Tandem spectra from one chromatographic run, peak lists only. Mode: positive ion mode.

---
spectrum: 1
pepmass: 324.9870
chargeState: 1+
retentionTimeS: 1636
MZ: [307.1745, 306.3710, 289.2600, 280.9854, 237.1375, 267.1403, 265.1321, 283.1441, 123.0625, 279.1596, 269.2359, 251.1110, 280.1451, 227.1459]
intensity: [999, 196, 166, 140, 124, 119, 105, 104, 102, 99, 97, 83, 78, 73]

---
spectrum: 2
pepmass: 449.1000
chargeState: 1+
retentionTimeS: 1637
MZ: [431.3010, 433.1613, 404.2932, 392.9660, 432.3861, 391.2130, 413.4736, 243.1067, 388.8143, 405.3154, 319.1429, 290.2875, 403.2966, 141.1107]
intensity: [999, 380, 222, 215, 196, 140, 107, 103, 101, 76, 70, 65, 58, 58]

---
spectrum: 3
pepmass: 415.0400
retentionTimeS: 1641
MZ: [326.9665, 373.1033, 397.3744, 351.3289, 355.1302, 369.2925, 398.9367, 370.3413, 352.3242]
intensity: [999, 163, 144, 88, 86, 65, 62, 54, 45]

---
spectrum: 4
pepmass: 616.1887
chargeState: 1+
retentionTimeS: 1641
MZ: [557.1639, 558.1680, 100.1126, 445.1906, 509.3659, 503.7534, 380.4102, 97.0658, 324.9706, 244.7395, 123.9876, 196.9059, 317.8342]
intensity: [999, 394, 106, 90, 69, 69, 67, 67, 66, 63, 59, 57, 56]

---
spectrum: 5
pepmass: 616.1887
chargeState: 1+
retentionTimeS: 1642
MZ: [598.5305, 599.4777, 607.2888, 597.4115, 553.4035, 557.4973, 477.0839, 558.4877, 556.4423, 608.0512, 309.2226, 571.4490, 581.4464, 518.3777]
intensity: [999, 992, 927, 622, 347, 304, 291, 259, 256, 256, 209, 197, 193, 179]

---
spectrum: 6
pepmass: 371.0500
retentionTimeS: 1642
MZ: [195.0363, 116.9683, 329.0082, 310.9976, 268.9503, 353.0445]
intensity: [999, 147, 114, 100, 84, 41]

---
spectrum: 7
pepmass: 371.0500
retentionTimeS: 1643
MZ: [355.0609, 328.9763, 259.1284, 353.1579, 194.9748, 128.9902, 241.1663, 295.0143, 147.0218, 311.1010]
intensity: [999, 590, 228, 191, 126, 88, 74, 56, 54, 53]

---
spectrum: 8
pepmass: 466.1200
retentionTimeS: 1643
MZ: [294.3158, 312.3255, 100.1121, 178.9871, 97.0657, 133.1055, 438.8769, 214.9146, 153.2003, 271.2341, 241.8964, 354.8541]
intensity: [999, 239, 130, 89, 85, 73, 71, 70, 69, 66, 65, 62]

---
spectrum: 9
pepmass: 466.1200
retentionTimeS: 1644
MZ: [448.3870, 449.1898, 421.2844, 312.3148, 403.3786, 447.4867, 406.0504, 450.0936, 408.2294, 367.2574, 391.2068]
intensity: [999, 656, 424, 146, 145, 144, 90, 67, 48, 45, 44]

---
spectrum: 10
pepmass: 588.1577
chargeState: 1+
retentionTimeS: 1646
MZ: [570.4182, 543.3814, 525.3807, 571.3997, 569.3342, 507.4236, 535.4915, 524.3711, 497.0920, 483.3328, 553.4747, 453.3946, 425.1927, 551.9054]
intensity: [999, 458, 353, 227, 223, 180, 139, 116, 114, 110, 107, 105, 103, 95]

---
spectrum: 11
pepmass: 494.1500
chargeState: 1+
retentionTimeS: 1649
MZ: [476.3195, 449.3535, 431.2631, 475.4387, 478.1520, 477.3018, 436.3858, 458.4739, 448.5095, 434.4586, 406.2790, 184.0880, 123.0525, 413.2719]
intensity: [999, 933, 579, 341, 328, 319, 246, 231, 171, 143, 122, 114, 95, 94]

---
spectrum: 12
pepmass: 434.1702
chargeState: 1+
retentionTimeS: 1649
MZ: [237.0796, 98.9844, 364.0249, 163.0610, 346.0160, 362.0279, 363.0221, 344.0177, 100.1124, 345.0138, 151.0415]
intensity: [999, 223, 148, 106, 84, 78, 73, 59, 52, 41, 40]

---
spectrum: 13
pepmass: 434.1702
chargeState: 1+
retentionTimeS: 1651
MZ: [385.0995, 237.0630, 417.1476, 322.9079, 389.2807, 345.9713, 415.4808]
intensity: [999, 307, 242, 66, 56, 46, 42]

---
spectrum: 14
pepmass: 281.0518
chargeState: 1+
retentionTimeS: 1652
MZ: [263.2008, 221.1175, 245.1822, 223.1458, 264.0855, 235.2670, 105.0615, 207.1417, 224.2606, 123.0909, 262.1409, 179.0667, 253.1612]
intensity: [999, 822, 182, 129, 109, 107, 77, 71, 60, 55, 48, 42, 42]

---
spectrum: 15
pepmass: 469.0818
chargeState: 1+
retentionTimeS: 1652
MZ: [469.0816, 413.2324, 413.0530, 451.3412, 128.9542, 286.8739, 198.9578, 331.3980, 95.0870, 122.1617, 341.0180, 149.1326, 267.0504, 261.2284]
intensity: [999, 23, 13, 13, 12, 12, 12, 11, 11, 11, 11, 11, 11, 11]

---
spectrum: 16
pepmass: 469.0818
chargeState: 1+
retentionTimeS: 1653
MZ: [423.3813, 424.4360, 451.2711, 452.3212, 413.2611, 406.3733, 213.1841, 433.3308, 410.6984, 427.2270, 412.4267, 351.1665, 387.1608, 315.3199]
intensity: [999, 612, 515, 257, 206, 161, 112, 93, 87, 73, 69, 69, 67, 60]

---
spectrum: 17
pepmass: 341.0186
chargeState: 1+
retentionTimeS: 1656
MZ: [323.2879, 324.9767, 281.2209, 299.2288, 267.1934, 285.2412, 296.1393, 325.9984, 283.1096, 295.3205, 305.3689, 322.2460, 264.9997, 304.2508]
intensity: [999, 435, 285, 273, 236, 234, 229, 214, 135, 121, 120, 104, 104, 102]

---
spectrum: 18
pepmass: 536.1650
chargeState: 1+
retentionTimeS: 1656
MZ: [299.0624, 281.0517, 149.0452, 415.0374, 344.9770, 359.0295, 167.0557, 221.0848, 341.0183, 223.0640, 326.9663, 239.0958, 225.0437, 147.0660]
intensity: [999, 793, 559, 461, 259, 157, 127, 119, 101, 97, 70, 62, 47, 42]

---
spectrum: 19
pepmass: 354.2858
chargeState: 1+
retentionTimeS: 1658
MZ: [103.0080, 175.0130, 337.1784, 266.9258, 336.0694, 309.2255]
intensity: [999, 682, 360, 210, 76, 46]

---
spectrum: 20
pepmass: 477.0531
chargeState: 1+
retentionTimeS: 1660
MZ: [135.0626, 344.9764, 153.0731, 406.9936, 326.9664, 388.9854, 93.0367, 109.1018, 408.7605, 204.9166, 199.7902, 279.7736, 106.8651]
intensity: [999, 821, 307, 262, 167, 98, 72, 55, 51, 46, 46, 43, 43]

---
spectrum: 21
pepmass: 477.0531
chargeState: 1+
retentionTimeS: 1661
MZ: [459.3469, 326.9586, 372.1090, 135.0370, 460.3727, 356.0914, 458.4816, 414.2630, 417.3745, 389.1304, 403.2763, 441.4338, 413.3750, 341.3023]
intensity: [999, 793, 482, 450, 238, 193, 190, 173, 129, 127, 126, 118, 110, 104]

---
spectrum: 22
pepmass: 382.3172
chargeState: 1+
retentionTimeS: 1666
MZ: [103.0756, 382.3122, 121.0886, 364.3208, 141.8532, 364.2011, 98.9752, 172.1788]
intensity: [999, 135, 68, 63, 55, 54, 51, 41]

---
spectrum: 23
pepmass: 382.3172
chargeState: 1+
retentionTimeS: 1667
MZ: [103.0620, 175.1387, 364.3236, 337.3126, 365.2820, 319.2610, 346.3089]
intensity: [999, 546, 295, 281, 148, 49, 43]

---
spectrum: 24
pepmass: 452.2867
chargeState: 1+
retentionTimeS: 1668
MZ: [407.2496, 434.3842, 435.4179, 389.3209, 408.2489, 258.3206]
intensity: [999, 398, 212, 180, 61, 55]

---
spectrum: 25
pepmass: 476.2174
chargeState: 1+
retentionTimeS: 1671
MZ: [371.0332, 355.1196, 458.2615, 459.2633, 327.0661, 420.2900, 430.8989, 346.1821, 418.3355, 416.3561, 413.2266, 134.9867, 419.2594]
intensity: [999, 170, 169, 167, 139, 131, 109, 55, 52, 52, 51, 50, 46]

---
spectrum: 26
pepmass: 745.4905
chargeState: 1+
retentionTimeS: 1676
MZ: [644.4225, 700.5182, 191.0699, 727.6915, 532.3430, 410.2580, 588.4108, 647.5974, 699.6605, 604.6462, 685.5880, 682.3690, 728.6715, 466.0568]
intensity: [999, 710, 492, 311, 299, 271, 255, 219, 180, 144, 108, 99, 87, 69]

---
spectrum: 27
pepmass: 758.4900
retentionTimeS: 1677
MZ: [503.0791, 280.9654, 183.9376, 429.0811, 341.0208, 504.1296, 281.9653, 355.1032, 740.5621, 699.5800, 414.9646, 660.5096, 741.3508, 430.1478]
intensity: [999, 892, 764, 487, 172, 158, 151, 149, 148, 114, 100, 99, 87, 87]

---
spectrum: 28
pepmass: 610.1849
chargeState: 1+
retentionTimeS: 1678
MZ: [285.0100, 355.0702, 221.0845, 299.0622, 149.0450, 281.0515, 400.9855, 239.0949, 311.2948, 344.9769, 418.9959, 266.9994, 225.0433, 167.0555]
intensity: [999, 752, 494, 424, 424, 304, 246, 240, 215, 165, 162, 142, 88, 81]

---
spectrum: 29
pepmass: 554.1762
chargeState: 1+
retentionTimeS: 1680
MZ: [509.5182, 536.4846, 535.4714, 491.4864, 537.4044, 496.1655, 508.5211, 473.4477, 494.1734, 269.1812, 538.0801, 327.2891, 478.4351, 184.1187]
intensity: [999, 950, 819, 662, 335, 309, 250, 234, 129, 128, 125, 91, 90, 88]

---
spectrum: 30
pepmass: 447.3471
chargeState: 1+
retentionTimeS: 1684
MZ: [431.0533, 289.0699, 141.0579, 307.1771, 429.2937, 99.1352, 85.1026, 343.1483, 402.4203, 384.2928, 411.4090, 149.0488, 387.3140, 389.1397]
intensity: [999, 820, 689, 402, 213, 180, 162, 110, 108, 61, 60, 58, 48, 42]

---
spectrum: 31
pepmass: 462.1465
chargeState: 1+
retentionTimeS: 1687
MZ: [100.1124, 359.0300, 389.2504, 123.0808, 341.0182, 97.0644, 441.7090, 223.8600, 381.3219]
intensity: [999, 677, 648, 567, 472, 464, 320, 317, 293]

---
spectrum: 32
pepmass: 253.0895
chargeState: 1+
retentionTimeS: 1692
MZ: [235.1878, 210.9924, 194.9809, 193.1475, 217.2111, 207.2661, 169.0564, 175.1165, 177.0572, 225.1667, 197.1327]
intensity: [999, 794, 530, 213, 172, 154, 112, 60, 57, 54, 50]

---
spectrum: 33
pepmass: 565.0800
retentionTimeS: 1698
MZ: [370.9998, 460.1059, 547.2246, 459.4626, 358.0355, 548.1441, 477.1531, 399.8198, 418.1908, 357.0688, 549.0782, 505.4236, 503.5302, 519.7587]
intensity: [999, 813, 456, 433, 296, 205, 178, 163, 107, 106, 89, 85, 63, 62]

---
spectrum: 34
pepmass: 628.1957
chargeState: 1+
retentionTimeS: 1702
MZ: [371.0369, 593.0990, 341.2495, 223.0047, 445.0599, 355.0506, 611.3027, 610.5112, 342.3301, 206.9426, 609.5755, 241.0032, 297.0539]
intensity: [999, 431, 398, 383, 366, 172, 115, 100, 97, 75, 70, 46, 45]

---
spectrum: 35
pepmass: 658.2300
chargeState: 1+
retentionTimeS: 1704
MZ: [357.0685, 355.0706, 223.0639, 356.0720, 287.0072, 285.0095, 225.0607, 361.0287, 286.0083, 299.0615, 149.0453, 224.0635, 301.0620, 281.0503]
intensity: [999, 640, 410, 406, 253, 252, 164, 133, 112, 110, 100, 91, 88, 84]

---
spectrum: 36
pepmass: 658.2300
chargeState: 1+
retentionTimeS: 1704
MZ: [373.0731, 371.1178, 447.1066, 372.1079, 357.0671, 595.1866, 223.0467, 355.1094, 356.0853, 225.0379, 445.1468, 446.1286, 224.0141, 207.0309]
intensity: [999, 601, 508, 399, 392, 341, 262, 235, 163, 154, 149, 144, 105, 97]

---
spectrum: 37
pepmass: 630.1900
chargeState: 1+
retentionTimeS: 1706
MZ: [373.0779, 595.1044, 372.0982, 371.0992, 447.0953, 223.0026, 225.0020, 357.0966, 223.9822, 613.1691, 446.0332, 445.1501, 355.1060, 612.3530]
intensity: [999, 698, 624, 521, 464, 423, 314, 224, 175, 163, 120, 106, 85, 85]

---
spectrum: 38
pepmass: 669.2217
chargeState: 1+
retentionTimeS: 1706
MZ: [484.4268, 571.5330, 609.3171, 447.2360, 653.1348, 415.1144, 326.9978, 625.1088, 633.1172, 298.9915, 551.3760, 451.4459, 573.6658, 595.5934]
intensity: [999, 646, 522, 468, 458, 457, 312, 296, 294, 273, 269, 267, 244, 244]

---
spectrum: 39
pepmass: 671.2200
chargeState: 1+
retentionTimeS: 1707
MZ: [573.5682, 652.8560, 385.3384, 506.1928, 551.6489, 482.5331, 449.1550, 503.1285, 496.5291, 467.3567, 457.4285, 475.1716, 251.2458, 587.2972]
intensity: [999, 613, 439, 370, 342, 271, 262, 242, 236, 224, 181, 177, 174, 174]

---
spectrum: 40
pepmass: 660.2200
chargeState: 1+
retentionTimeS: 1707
MZ: [373.1348, 375.1027, 597.1697, 374.0988, 449.1274, 357.0875, 372.1331, 447.1405, 225.0096, 359.0977, 448.1513, 223.0986, 371.1216, 224.0294]
intensity: [999, 553, 440, 390, 362, 349, 301, 247, 232, 199, 191, 166, 154, 134]

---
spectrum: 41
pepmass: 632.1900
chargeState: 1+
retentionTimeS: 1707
MZ: [597.1144, 373.1909, 375.0822, 224.9950, 374.0966, 449.1597, 447.1060, 448.2094, 357.1336, 222.9955, 615.1573, 614.4291, 372.1025, 224.0359]
intensity: [999, 824, 696, 485, 423, 324, 300, 269, 239, 238, 234, 209, 201, 196]

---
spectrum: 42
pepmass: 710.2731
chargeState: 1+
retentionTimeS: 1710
MZ: [371.1484, 593.2083, 693.4939, 665.5857, 223.1164, 525.4849, 692.3936, 355.1403, 678.4088, 652.7321, 652.0122, 599.1670, 623.3446, 647.7061]
intensity: [999, 943, 750, 602, 564, 548, 546, 537, 516, 393, 390, 388, 341, 310]

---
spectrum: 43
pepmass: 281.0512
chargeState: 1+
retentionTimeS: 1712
MZ: [281.0518, 265.0204, 266.9998, 254.9631]
intensity: [999, 126, 25, 11]

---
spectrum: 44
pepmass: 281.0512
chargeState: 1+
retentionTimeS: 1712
MZ: [221.1265, 263.2378, 239.2173, 179.1803, 223.0933]
intensity: [999, 612, 93, 58, 48]

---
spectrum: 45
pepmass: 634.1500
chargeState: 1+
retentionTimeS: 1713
MZ: [633.1808, 634.1505]
intensity: [999, 458]

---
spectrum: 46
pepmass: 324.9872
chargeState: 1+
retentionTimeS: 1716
MZ: [307.2174, 289.2113, 306.3788, 267.1102, 280.3015, 282.9841, 263.0174, 251.1982, 265.1643, 207.1842, 281.1212, 308.1566, 259.2421, 237.2061]
intensity: [999, 238, 216, 144, 122, 100, 81, 78, 77, 67, 63, 55, 52, 47]

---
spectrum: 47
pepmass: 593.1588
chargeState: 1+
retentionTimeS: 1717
MZ: [355.0881, 577.1210, 575.2742, 371.1372, 584.9021, 280.8666, 532.6340]
intensity: [999, 187, 179, 172, 83, 60, 46]

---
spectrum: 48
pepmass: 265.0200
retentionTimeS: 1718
MZ: [247.2400, 219.1329, 255.0930, 180.9922, 207.2625, 149.0335, 205.0194, 248.1856, 221.1498, 201.2442, 222.0540, 131.0724, 151.1173, 169.0537]
intensity: [999, 178, 136, 103, 97, 91, 74, 70, 69, 67, 67, 65, 62, 62]

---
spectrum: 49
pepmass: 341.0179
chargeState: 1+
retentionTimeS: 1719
MZ: [324.9609, 326.1060, 285.3227, 299.2095, 281.3072, 323.2993, 294.9265, 137.0688, 265.2978, 209.1862, 253.2349, 112.9873, 277.2166, 263.1957]
intensity: [999, 921, 596, 137, 135, 96, 78, 76, 67, 63, 61, 45, 42, 41]

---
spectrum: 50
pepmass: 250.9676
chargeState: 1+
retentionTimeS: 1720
MZ: [233.1597, 174.9890, 209.0140, 195.1310, 123.0245, 191.1469, 205.2478, 180.1690, 215.1219, 135.8598, 193.1953, 117.0629, 223.0931, 189.1745]
intensity: [999, 844, 289, 231, 225, 216, 188, 158, 154, 152, 146, 142, 120, 94]

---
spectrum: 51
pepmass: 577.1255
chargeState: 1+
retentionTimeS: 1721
MZ: [221.0373, 355.0550, 415.0752, 281.0591, 489.1427, 559.4313, 560.4852, 558.5158, 503.4130, 517.3092, 217.1838, 218.1953, 519.3231, 539.0311]
intensity: [999, 859, 550, 537, 346, 302, 138, 121, 115, 102, 78, 68, 64, 61]

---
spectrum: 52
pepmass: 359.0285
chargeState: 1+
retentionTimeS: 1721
MZ: [289.0047, 287.0072, 288.0074, 270.9948, 268.9961, 269.9979, 96.9588, 303.9883, 294.3559, 343.0281, 172.8671, 286.0094, 351.0017, 90.0391]
intensity: [999, 798, 350, 149, 99, 61, 55, 52, 50, 50, 43, 42, 42, 41]

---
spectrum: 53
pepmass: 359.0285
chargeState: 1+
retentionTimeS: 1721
MZ: [341.2708, 271.0007, 268.9795, 270.0454, 314.1970, 342.2023, 289.0263, 267.9403, 313.0255, 315.3221]
intensity: [999, 593, 302, 159, 114, 107, 66, 58, 55, 43]

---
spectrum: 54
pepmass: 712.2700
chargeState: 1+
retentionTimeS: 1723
MZ: [694.3743, 601.2293, 695.4502, 614.6178, 431.1272, 446.6737, 654.3516, 631.5521, 656.4891, 649.5109, 539.3064, 675.8265, 666.8936, 524.4709]
intensity: [999, 512, 480, 306, 290, 283, 281, 263, 249, 225, 225, 222, 210, 206]

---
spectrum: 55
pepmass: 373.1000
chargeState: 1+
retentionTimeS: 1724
MZ: [287.0071, 357.0680, 285.0098, 286.0101, 268.9966, 270.9762, 301.0595, 341.0369, 266.9991]
intensity: [999, 723, 236, 181, 155, 58, 51, 46, 44]

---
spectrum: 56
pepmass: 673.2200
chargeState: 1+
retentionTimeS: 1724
MZ: [656.2493, 654.9478, 613.0704, 657.2379, 508.1080, 638.4753, 400.2891, 507.0589, 574.4548, 403.1631, 356.0546, 371.3269, 558.9640, 388.1518]
intensity: [999, 487, 479, 388, 314, 286, 253, 247, 246, 212, 212, 209, 204, 197]

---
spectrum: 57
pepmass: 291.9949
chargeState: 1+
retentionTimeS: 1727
MZ: [274.2681, 275.2430, 247.1968, 233.1282, 231.8851, 208.1474, 204.1879, 257.2562, 247.9501, 95.1149, 207.0082, 250.9355, 234.0234, 169.0813]
intensity: [999, 978, 346, 255, 229, 220, 205, 200, 163, 144, 139, 135, 133, 132]

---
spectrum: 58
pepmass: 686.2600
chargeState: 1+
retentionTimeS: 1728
MZ: [431.0807, 429.0926, 430.0665, 355.1441, 668.4797, 357.0073, 341.2228, 342.9912, 669.7162, 371.1227, 281.0642, 432.1478, 667.7571, 628.1158]
intensity: [999, 526, 468, 228, 185, 145, 113, 112, 96, 93, 89, 75, 75, 70]

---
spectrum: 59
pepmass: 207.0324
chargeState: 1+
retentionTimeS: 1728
MZ: [207.0328, 125.0713, 192.9802, 196.9758, 191.0003, 164.9304, 192.0095, 176.9852]
intensity: [999, 160, 33, 27, 23, 18, 8, 7]

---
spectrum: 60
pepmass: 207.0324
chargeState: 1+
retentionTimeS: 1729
MZ: [192.9966, 189.1568, 194.0260, 204.0104, 179.2195, 125.0990, 196.9392, 165.0691, 107.1031, 195.8989, 151.1495, 119.1253]
intensity: [999, 399, 143, 139, 108, 100, 98, 81, 65, 56, 44, 42]

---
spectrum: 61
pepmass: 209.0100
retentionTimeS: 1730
MZ: [192.9447, 191.0669, 149.0660]
intensity: [999, 254, 62]

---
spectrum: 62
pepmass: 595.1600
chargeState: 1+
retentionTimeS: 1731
MZ: [355.0284, 357.0052, 577.2253, 549.6469, 311.2890, 579.2125, 356.0316, 535.0384, 578.2519, 550.6472, 548.9495, 487.8641, 537.2814, 493.3143]
intensity: [999, 967, 680, 614, 555, 463, 384, 381, 376, 306, 247, 241, 208, 176]

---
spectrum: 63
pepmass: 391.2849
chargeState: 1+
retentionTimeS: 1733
MZ: [148.9616, 279.0905, 113.0753, 261.0609, 166.9450, 71.0798, 233.1351, 373.2144, 141.1403]
intensity: [999, 996, 557, 520, 176, 156, 127, 110, 48]

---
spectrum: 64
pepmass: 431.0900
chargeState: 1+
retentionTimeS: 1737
MZ: [361.0266, 149.0451, 343.0162, 98.9844, 151.0418, 326.9848, 359.0293, 360.0294, 167.0557, 341.0176, 342.0190, 150.0440, 225.0431, 311.2957]
intensity: [999, 647, 593, 568, 246, 239, 192, 183, 161, 125, 118, 94, 73, 69]

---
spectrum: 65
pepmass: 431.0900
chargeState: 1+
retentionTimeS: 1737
MZ: [342.9949, 341.9984, 341.0020, 320.9079]
intensity: [999, 199, 178, 85]

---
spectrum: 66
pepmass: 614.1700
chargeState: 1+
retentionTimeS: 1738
MZ: [357.0981, 597.4835, 596.8409, 358.0028, 359.1083, 356.1185, 415.3202, 579.3750, 551.4678, 355.1113, 595.5842, 569.6039, 533.6342, 581.2038]
intensity: [999, 681, 651, 539, 535, 363, 300, 252, 215, 194, 173, 154, 131, 123]

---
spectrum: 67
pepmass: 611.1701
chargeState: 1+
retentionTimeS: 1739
MZ: [356.0705, 355.0704, 221.0855, 149.0449, 281.0530, 285.0107, 300.0618, 286.0091, 239.0947, 299.0622, 222.0842, 416.0400, 401.9804, 167.0560]
intensity: [999, 690, 276, 245, 225, 206, 199, 198, 179, 152, 133, 120, 117, 102]

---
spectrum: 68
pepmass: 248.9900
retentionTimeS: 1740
MZ: [248.9890, 226.0432, 238.9679, 225.0430]
intensity: [999, 251, 53, 34]

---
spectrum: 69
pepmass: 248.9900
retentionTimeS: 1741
MZ: [207.9907, 231.1725, 207.0605, 226.0506, 173.1111, 161.0413, 193.1780, 189.1174, 203.2156, 165.1071]
intensity: [999, 309, 300, 114, 106, 102, 101, 47, 47, 41]

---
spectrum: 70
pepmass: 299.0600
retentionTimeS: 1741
MZ: [283.1532, 281.2557, 282.2502, 198.9561, 239.1743, 253.1826, 240.0380, 263.2413, 254.1146, 257.1333, 257.9903, 167.1006, 241.1963]
intensity: [999, 695, 153, 150, 121, 88, 64, 62, 62, 54, 51, 49, 44]

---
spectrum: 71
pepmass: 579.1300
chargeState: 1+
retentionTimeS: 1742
MZ: [563.0264, 560.4204, 561.4473, 357.0969, 220.9731, 355.1046, 490.9437, 417.0471, 474.9975, 223.0501, 280.9687, 355.9660, 533.4755]
intensity: [999, 217, 159, 125, 120, 116, 109, 93, 73, 70, 49, 49, 45]

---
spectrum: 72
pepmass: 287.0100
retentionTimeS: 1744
MZ: [270.9545, 177.0323, 269.1668, 270.1175, 227.1260, 242.1702, 229.1975]
intensity: [999, 923, 232, 143, 104, 64, 50]

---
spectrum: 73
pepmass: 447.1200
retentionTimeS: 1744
MZ: [361.0268, 343.0164, 149.0452, 359.0298, 360.0295, 341.0188, 342.0210, 431.0895, 151.0417, 326.9818, 225.0432, 150.0439, 167.0554, 149.0235]
intensity: [999, 714, 230, 155, 140, 104, 103, 102, 90, 62, 53, 48, 45, 42]

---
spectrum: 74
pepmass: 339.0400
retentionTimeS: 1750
MZ: [321.2437, 320.3899, 303.3161, 281.0100, 322.1017, 293.2803, 294.2831, 179.1828, 265.3189, 296.9912, 151.1816, 227.1640, 254.1854, 137.1490]
intensity: [999, 208, 179, 136, 128, 88, 77, 64, 60, 54, 53, 53, 49, 49]

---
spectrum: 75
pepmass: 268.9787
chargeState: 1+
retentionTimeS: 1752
MZ: [268.9791, 104.9925, 95.0855, 101.0111, 247.7954, 153.9998, 117.0781]
intensity: [999, 24, 21, 17, 17, 16, 15]

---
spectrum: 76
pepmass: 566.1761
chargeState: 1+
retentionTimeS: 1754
MZ: [521.1238, 280.9886, 461.0717, 297.0028, 299.0180, 503.1516, 520.4332, 223.0304, 548.4495, 549.8868, 547.7205, 372.0285, 478.0564, 506.1770]
intensity: [999, 338, 315, 275, 267, 226, 197, 176, 152, 83, 79, 74, 62, 53]

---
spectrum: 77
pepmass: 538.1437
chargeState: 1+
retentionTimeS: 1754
MZ: [301.0593, 417.0353, 149.0451, 299.0623, 283.0488, 281.0517, 300.0624, 346.9743, 282.0520, 151.0418, 167.0558, 343.0177, 361.0266, 344.9767]
intensity: [999, 858, 844, 828, 783, 689, 455, 325, 305, 229, 184, 175, 169, 147]

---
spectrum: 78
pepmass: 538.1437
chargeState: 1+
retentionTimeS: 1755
MZ: [521.0632, 505.0763, 283.0578, 281.0802, 493.3572]
intensity: [999, 329, 120, 64, 63]

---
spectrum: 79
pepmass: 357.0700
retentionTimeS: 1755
MZ: [357.0682, 287.0071, 285.0101, 286.0103, 268.9969]
intensity: [999, 393, 102, 58, 52]

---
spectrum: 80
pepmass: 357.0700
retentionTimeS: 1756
MZ: [268.9702, 245.0984, 268.0075, 266.9558, 339.1838, 114.9632, 341.0898, 133.0122, 299.0219, 227.2370, 287.0812, 297.0350, 312.2806]
intensity: [999, 436, 203, 193, 178, 138, 123, 79, 72, 59, 48, 42, 41]

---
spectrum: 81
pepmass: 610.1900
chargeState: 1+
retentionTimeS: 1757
MZ: [355.0700, 285.0099, 221.0844, 149.0450, 299.0620, 281.0516, 239.0951, 400.9854, 415.0365, 418.9957, 266.9990, 344.9771, 167.0557]
intensity: [999, 397, 320, 207, 206, 177, 157, 131, 83, 77, 61, 59, 41]

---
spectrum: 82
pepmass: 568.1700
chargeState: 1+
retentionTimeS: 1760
MZ: [523.1042, 505.3423, 299.1358, 550.4427, 283.0246, 301.0253, 549.5961, 463.2332, 222.9886, 297.0800, 281.1199, 551.4470, 282.0342, 300.2857]
intensity: [999, 237, 199, 189, 177, 106, 85, 79, 79, 74, 71, 69, 67, 65]

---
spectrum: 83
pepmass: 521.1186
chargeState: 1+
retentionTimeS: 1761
MZ: [281.0025, 374.0390, 503.2514, 222.9860, 297.0396, 416.0986, 298.9436, 415.4418, 373.0512, 476.3120, 502.6027, 504.2192, 475.3531, 505.1514]
intensity: [999, 809, 577, 512, 435, 390, 385, 362, 324, 162, 159, 151, 132, 124]

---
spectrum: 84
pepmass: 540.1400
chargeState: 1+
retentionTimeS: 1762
MZ: [523.3019, 522.5111, 477.3737, 507.2001, 495.5387, 494.8921, 521.5590, 459.3401, 449.3845, 480.1496, 283.0741, 435.3031]
intensity: [999, 388, 315, 309, 243, 151, 100, 85, 82, 70, 67, 44]

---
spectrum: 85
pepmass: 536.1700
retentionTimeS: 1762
MZ: [299.0623, 281.0516, 415.0374, 149.0451, 344.9769, 359.0291, 223.0638, 221.0846, 167.0556, 341.0185, 503.1078, 239.0948, 326.9663]
intensity: [999, 783, 568, 476, 160, 149, 109, 106, 103, 99, 67, 51, 44]

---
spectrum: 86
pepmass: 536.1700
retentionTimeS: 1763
MZ: [519.0883, 503.0936, 280.9937]
intensity: [999, 387, 231]

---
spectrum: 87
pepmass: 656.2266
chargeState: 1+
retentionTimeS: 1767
MZ: [371.1180, 445.1253, 355.0906, 223.0558, 593.1281, 207.0481, 297.0857]
intensity: [999, 384, 347, 241, 207, 88, 43]

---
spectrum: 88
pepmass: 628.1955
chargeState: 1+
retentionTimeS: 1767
MZ: [371.0482, 445.1974, 223.0291, 593.1644, 341.3096, 355.1481, 206.9836, 342.3496, 611.3922, 388.9845, 609.7925]
intensity: [999, 350, 341, 334, 266, 155, 104, 97, 79, 66, 49]

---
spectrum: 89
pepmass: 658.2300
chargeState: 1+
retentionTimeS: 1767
MZ: [373.0749, 371.0685, 595.1249, 447.1380, 357.0931, 372.1151, 223.0276, 355.1108, 356.0595, 445.1135, 225.0053, 446.1833, 224.0068, 207.0429]
intensity: [999, 564, 491, 474, 367, 363, 247, 209, 159, 143, 125, 118, 103, 101]

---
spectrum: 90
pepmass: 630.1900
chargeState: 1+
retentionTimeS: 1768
MZ: [373.1174, 595.0910, 371.0674, 372.2188, 613.2186, 447.1681, 223.0665, 225.1145, 612.3647, 224.1251, 357.1546, 355.1902, 207.0060, 446.3252]
intensity: [999, 865, 497, 426, 330, 303, 255, 255, 230, 178, 126, 104, 90, 90]

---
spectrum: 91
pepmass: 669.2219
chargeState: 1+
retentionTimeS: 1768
MZ: [571.5908, 484.3771, 651.4514, 605.5844, 650.5981, 311.3609, 613.5216, 624.6588, 652.4783, 639.4323, 423.2125, 606.6321, 427.3154, 466.5515]
intensity: [999, 718, 712, 410, 389, 265, 264, 263, 232, 224, 213, 203, 185, 183]

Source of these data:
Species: Mus musculus
MS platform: LTQ Orbitrap Velos
Study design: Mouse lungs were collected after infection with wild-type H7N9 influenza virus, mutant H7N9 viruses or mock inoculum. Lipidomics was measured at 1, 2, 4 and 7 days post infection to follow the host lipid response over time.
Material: lung
Method: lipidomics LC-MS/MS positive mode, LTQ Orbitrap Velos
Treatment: mock infection (PBS)
Time: 2 days
Dataset: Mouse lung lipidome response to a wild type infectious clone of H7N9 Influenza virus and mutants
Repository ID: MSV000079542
